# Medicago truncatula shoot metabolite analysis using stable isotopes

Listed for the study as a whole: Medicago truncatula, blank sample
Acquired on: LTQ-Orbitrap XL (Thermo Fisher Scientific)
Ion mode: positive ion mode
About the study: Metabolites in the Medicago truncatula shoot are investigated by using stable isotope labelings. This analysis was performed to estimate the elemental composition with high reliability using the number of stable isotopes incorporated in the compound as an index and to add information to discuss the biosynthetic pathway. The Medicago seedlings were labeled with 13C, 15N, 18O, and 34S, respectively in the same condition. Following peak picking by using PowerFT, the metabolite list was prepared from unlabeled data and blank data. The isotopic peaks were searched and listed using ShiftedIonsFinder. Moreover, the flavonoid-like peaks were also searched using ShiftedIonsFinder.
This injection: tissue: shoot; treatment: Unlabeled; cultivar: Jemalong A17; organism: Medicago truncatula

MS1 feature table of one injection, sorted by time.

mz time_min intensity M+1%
509.161 6.03 1.4e5 -
411.184 6.03 1.3e5 -
641.215 6.03 1.2e5 -
148.074 6.03 1.2e5 -
533.093 6.03 1.1e5 -
533.100 6.03 1.0e5 -
293.146 6.06 2.9e5 -
403.156 6.06 2.5e5 -
303.062 6.06 1.4e5 -
317.086 6.06 1.3e5 -
238.049 6.06 9.6e4 -
316.127 6.09 6.4e5 -
354.083 6.09 2.4e5 -
341.026 6.09 1.8e5 -
330.143 6.09 1.8e5 -
309.059 6.09 1.5e5 -
235.181 6.09 1.4e5 -
169.059 6.09 1.4e5 -
414.104 6.09 1.3e5 -
321.188 6.09 1.1e5 -
282.051 6.09 9.9e4 -
222.029 6.11 6.7e5 -
379.112 6.11 5.7e5 10
287.096 6.11 3.1e5 -
295.114 6.11 2.4e5 -
367.140 6.11 2.3e5 -
436.343 6.11 2.0e5 28
358.185 6.11 2.0e5 -
285.014 6.11 1.9e5 -
401.039 6.11 1.8e5 -
248.088 6.11 1.8e5 -
208.191 6.11 1.4e5 -
306.950 6.11 1.3e5 -
320.007 6.11 1.2e5 -
338.109 6.11 1.1e5 -
189.051 6.11 9.9e4 -
206.056 6.11 9.9e4 -
188.067 6.14 2.2e5 -
132.066 6.14 1.8e5 -
247.058 6.14 1.6e5 -
325.052 6.14 1.2e5 -
351.072 6.14 1.0e5 -
148.061 6.16 5.9e5 -
195.088 6.16 5.6e5 -
219.027 6.16 4.0e5 -
208.973 6.16 3.2e5 -
261.145 6.16 2.7e5 -
249.037 6.16 2.4e5 -
285.120 6.16 2.3e5 -
113.000 6.16 2.1e5 -
192.999 6.16 2.0e5 -
198.097 6.16 1.9e5 -
228.108 6.16 1.6e5 -
177.087 6.16 1.6e5 -
203.053 6.16 1.6e5 -
351.080 6.16 1.3e5 -
699.117 6.16 1.0e5 -
313.125 6.16 1.0e5 -
115.050 6.19 4.8e5 5
145.050 6.19 3.4e5 -
266.160 6.19 2.2e5 -
325.113 6.19 2.0e5 12
134.081 6.19 1.7e5 -
252.108 6.22 2.5e5 -
163.133 6.22 2.0e5 -
291.130 6.22 1.3e5 -
280.114 6.24 3.1e5 11
163.060 6.24 3.0e5 -
104.071 6.24 2.4e5 -
122.071 6.24 2.0e5 -
186.016 6.24 1.8e5 -
722.236 6.24 1.1e5 30
173.056 6.27 2.2e5 -
273.119 6.27 1.2e5 -
116.071 6.27 1.2e5 -
144.048 6.27 1.1e5 -
270.202 6.29 6.3e5 10
115.050 6.29 4.8e5 -
258.110 6.29 3.3e5 11
191.066 6.29 1.8e5 -
103.050 6.29 1.8e5 -
236.124 6.29 1.1e5 -
183.086 6.29 1.0e5 -
490.177 6.29 1.0e5 -
145.050 6.32 4.6e5 7
475.177 6.32 1.2e5 20
109.028 6.34 4.3e5 6
159.076 6.34 3.4e5 -
127.039 6.34 2.8e5 -
177.076 6.34 2.0e5 -
214.059 6.34 1.5e5 -
300.059 6.34 1.5e5 -
141.055 6.34 1.3e5 -
360.150 6.34 1.3e5 -
166.053 6.37 5.6e5 7
289.103 6.37 4.6e5 -
135.065 6.37 2.2e5 -
153.076 6.37 2.1e5 -
212.113 6.37 1.8e5 -
132.113 6.37 1.4e5 -
155.045 6.37 1.4e5 -
135.040 6.39 3.7e5 -
177.087 6.39 3.0e5 -
352.340 6.39 2.3e5 -
351.224 6.39 2.1e5 -
149.045 6.39 9.8e4 -
144.618 6.42 5.0e5 -
205.082 6.42 2.9e5 -
353.141 6.42 1.1e5 -
146.081 6.44 4.3e5 -
263.088 6.44 3.8e5 -
324.115 6.44 2.4e5 -
280.125 6.44 1.1e5 -
322.136 6.47 1.6e5 -
354.114 6.49 5.0e5 -
969.309 6.49 4.6e5 -
121.072 6.49 4.3e5 13
1233.391 6.49 2.9e5 40
1057.837 6.49 2.7e5 102
1035.336 6.49 2.7e5 -
969.810 6.49 2.5e5 -
947.308 6.49 2.5e5 67
1145.364 6.49 2.2e5 83
988.287 6.49 2.0e5 65
1035.837 6.49 1.6e5 -
881.782 6.49 1.5e5 106
1123.363 6.49 1.5e5 73
900.259 6.49 1.4e5 58
1409.446 6.49 1.2e5 -
859.281 6.49 1.2e5 -
661.225 6.49 1.0e5 -
135.053 6.49 9.6e4 -
391.073 6.52 4.0e5 11
1079.318 6.52 3.9e5 25
743.172 6.52 3.1e5 -
1095.292 6.52 2.9e5 34
175.108 6.52 2.8e5 -
593.216 6.52 2.3e5 21
919.238 6.52 1.7e5 24
1013.335 6.52 1.4e5 34
133.059 6.52 1.3e5 -
485.171 6.52 1.2e5 -
1076.815 6.52 1.1e5 -
567.119 6.54 4.2e5 13
130.050 6.54 1.8e5 -
255.119 6.54 1.5e5 -
331.150 6.54 1.3e5 -
378.137 6.57 5.5e5 13
275.124 6.57 3.7e5 -
358.103 6.57 1.6e5 -
391.064 6.57 1.6e5 -
182.048 6.59 2.3e5 -
413.055 6.59 1.6e5 -
429.029 6.59 1.1e5 -
152.584 6.62 4.1e5 -
252.974 6.62 1.9e5 -
237.000 6.62 1.6e5 -
519.179 6.65 4.6e5 16
134.064 6.65 3.4e5 -
143.082 6.65 2.5e5 -
119.090 6.65 1.8e5 -
120.077 6.65 1.3e5 -
129.066 6.67 2.7e5 -
221.077 6.67 2.6e5 -
167.092 6.67 1.9e5 -
229.059 6.67 1.5e5 -
171.017 6.69 3.4e5 -
228.108 6.69 1.7e5 -
155.043 6.72 2.2e5 -
447.183 6.72 1.5e5 -
219.027 6.72 1.3e5 -
427.096 6.75 6.4e5 15
360.127 6.75 5.1e5 -
335.106 6.75 4.7e5 -
170.056 6.75 4.2e5 -
116.070 6.75 3.5e5 -
374.166 6.75 2.7e5 15
332.155 6.75 2.0e5 -
315.129 6.75 1.6e5 -
353.085 6.75 1.5e5 -
203.053 6.75 1.3e5 -
395.095 6.75 1.2e5 -
337.111 6.75 1.1e5 -
418.038 6.75 1.0e5 -
176.078 6.77 6.2e5 -
240.090 6.77 5.3e5 8
197.007 6.77 5.3e5 -
181.033 6.77 4.6e5 -
218.114 6.77 4.5e5 -
331.100 6.77 3.9e5 -
291.105 6.77 3.4e5 -
166.053 6.77 3.2e5 -
339.078 6.77 2.9e5 -
334.122 6.77 2.6e5 -
355.052 6.77 2.4e5 -
127.050 6.77 2.2e5 -
493.151 6.77 2.1e5 -
449.149 6.77 1.7e5 -
204.109 6.77 1.1e5 -
281.985 6.77 1.1e5 -
272.134 6.80 3.2e5 -
255.108 6.80 2.8e5 -
305.110 6.80 2.3e5 -
387.161 6.80 2.2e5 -
293.064 6.80 2.0e5 -
155.045 6.80 1.8e5 -
349.111 6.80 1.4e5 -
300.166 6.80 1.4e5 -
222.080 6.80 1.3e5 -
142.086 6.80 1.0e5 -
144.066 6.83 3.2e5 -
206.085 6.83 3.0e5 13
515.173 6.83 3.0e5 -
291.069 6.83 2.9e5 -
307.043 6.83 2.9e5 -
401.141 6.83 2.2e5 -
217.082 6.83 1.6e5 -
157.061 6.83 1.3e5 -
353.120 6.83 1.2e5 -
334.136 6.83 1.2e5 -
292.125 6.83 1.2e5 -
321.104 6.83 1.1e5 -
541.161 6.83 9.8e4 -
161.092 6.85 5.9e5 -
251.076 6.85 4.4e5 -
163.060 6.85 3.9e5 -
238.092 6.85 2.3e5 -
339.115 6.85 2.0e5 -
184.072 6.85 1.9e5 -
269.087 6.85 1.7e5 -
314.145 6.85 1.5e5 -
857.290 6.85 1.4e5 -
582.207 6.85 1.3e5 -
817.295 6.88 6.7e5 32
576.225 6.88 6.1e5 18
145.050 6.88 5.9e5 7
861.296 6.88 5.6e5 31
504.193 6.88 5.6e5 18
162.076 6.88 5.2e5 -
382.146 6.88 3.3e5 -
886.316 6.88 3.2e5 37
490.177 6.88 2.3e5 -
918.342 6.88 2.1e5 -
241.103 6.88 1.4e5 -
427.076 6.88 1.2e5 -
786.183 6.88 1.1e5 -
289.092 6.91 6.7e5 12
362.097 6.91 6.1e5 5
505.177 6.91 5.9e5 23
1049.340 6.91 5.7e5 39
195.088 6.91 5.4e5 -
533.156 6.91 5.2e5 38
1386.501 6.91 5.1e5 54
280.085 6.91 4.2e5 -
704.214 6.91 3.9e5 49
127.039 6.91 3.8e5 -
361.135 6.91 3.7e5 12
1065.314 6.91 3.6e5 42
1072.416 6.91 2.5e5 41
259.082 6.91 2.5e5 -
198.097 6.91 2.4e5 -
1159.411 6.91 2.3e5 45
875.273 6.91 2.1e5 -
157.097 6.91 2.1e5 -
418.156 6.91 1.9e5 -
783.218 6.91 1.8e5 30
1027.358 6.91 1.7e5 -
180.087 6.91 1.6e5 -
277.091 6.91 1.3e5 -
200.044 6.91 1.2e5 -
476.198 6.94 5.1e5 16
270.119 6.94 3.9e5 8
135.085 6.94 3.0e5 -
211.552 6.94 2.3e5 -
436.343 6.94 2.0e5 -
360.139 6.94 1.8e5 -
360.160 6.94 1.6e5 -
362.599 6.94 1.2e5 28
148.097 6.94 1.1e5 -
267.155 6.94 1.0e5 -
145.061 6.94 9.9e4 -
222.097 6.97 6.7e5 9
123.065 6.97 5.5e5 -
204.087 6.97 3.3e5 -
485.198 6.97 2.5e5 -
143.082 6.97 1.8e5 -
147.065 6.97 1.6e5 -
164.092 6.97 1.3e5 -
564.214 6.97 1.0e5 -
219.098 6.97 9.9e4 -
649.217 7.00 6.8e5 18
986.379 7.00 3.7e5 -
627.235 7.00 3.0e5 26
105.055 7.00 2.3e5 -
665.191 7.00 2.2e5 -
447.171 7.00 1.9e5 -
547.235 7.00 1.7e5 -
465.182 7.00 1.5e5 -
187.108 7.02 2.9e5 -
461.173 7.02 2.2e5 -
175.108 7.02 1.9e5 -
672.256 7.05 2.9e5 22
190.119 7.05 2.2e5 -
679.227 7.05 1.5e5 -
338.102 7.05 1.1e5 -
674.272 7.05 1.0e5 -
353.085 7.08 6.3e5 13
447.182 7.08 5.2e5 17
110.060 7.08 4.6e5 -
360.187 7.08 3.8e5 14
445.167 7.08 2.2e5 11
189.040 7.08 1.7e5 -
491.184 7.08 1.5e5 -
657.245 7.08 1.2e5 -
160.037 7.10 5.9e5 -
297.085 7.10 5.7e5 -
313.059 7.10 4.4e5 -
176.092 7.10 3.5e5 -
434.133 7.10 2.6e5 -
152.071 7.10 1.3e5 -
125.986 7.10 1.2e5 -
502.154 7.10 1.1e5 -
138.058 7.13 5.9e5 14
138.068 7.13 1.5e5 -
224.077 7.16 6.5e5 -
240.090 7.16 3.2e5 -
199.044 7.16 1.7e5 -
324.059 7.16 1.5e5 -
225.061 7.16 1.1e5 -
160.097 7.16 1.0e5 -
335.064 7.18 6.3e5 -
281.150 7.18 2.9e5 -
161.056 7.18 1.3e5 -
173.042 7.18 1.2e5 -
471.096 7.18 1.2e5 -
162.113 7.21 5.6e5 -
305.135 7.21 2.3e5 -
263.088 7.21 2.2e5 -
329.145 7.21 2.0e5 -
346.171 7.21 1.6e5 -
242.078 7.21 1.4e5 -
399.082 7.21 1.3e5 -
256.139 7.24 6.6e5 -
238.038 7.24 5.5e5 -
129.055 7.24 4.0e5 -
205.081 7.24 3.4e5 -
443.138 7.24 3.3e5 -
203.103 7.24 3.1e5 -
459.103 7.24 3.0e5 -
351.069 7.24 2.9e5 13
335.095 7.24 2.7e5 -
211.081 7.24 2.6e5 -
306.130 7.24 2.2e5 -
235.093 7.24 1.9e5 -
217.191 7.24 1.9e5 -
536.166 7.24 1.7e5 -
349.111 7.24 1.5e5 -
210.061 7.24 1.4e5 -
365.085 7.24 1.4e5 -
234.067 7.24 1.3e5 -
286.114 7.24 1.3e5 -
129.102 7.24 1.2e5 -
302.135 7.26 6.7e5 -
101.060 7.26 6.4e5 -
403.135 7.26 6.2e5 11
272.088 7.26 5.9e5 -
133.050 7.26 5.7e5 -
295.103 7.26 5.6e5 -
471.209 7.26 5.5e5 -
212.113 7.26 5.4e5 -
368.155 7.26 5.4e5 -
221.077 7.26 4.8e5 -
210.080 7.26 4.4e5 -
145.099 7.26 4.3e5 -
244.093 7.26 4.3e5 -
249.072 7.26 3.9e5 -
431.188 7.26 3.8e5 -
284.098 7.26 3.8e5 -
119.070 7.26 3.7e5 -
445.193 7.26 3.6e5 -
255.098 7.26 3.5e5 -
354.025 7.26 3.4e5 32
332.109 7.26 3.1e5 -
284.124 7.26 3.1e5 -
358.171 7.26 3.1e5 -
489.193 7.26 2.8e5 -
277.103 7.26 2.8e5 -
221.059 7.26 2.8e5 -
263.053 7.26 2.7e5 -
217.068 7.26 2.5e5 -
270.155 7.26 2.5e5 -
275.070 7.26 2.4e5 -
105.055 7.26 2.3e5 -
313.113 7.26 2.1e5 -
167.092 7.26 2.0e5 -
247.079 7.26 2.0e5 -
124.039 7.26 2.0e5 -
624.236 7.26 1.9e5 -
371.114 7.26 1.9e5 -
245.060 7.26 1.9e5 -
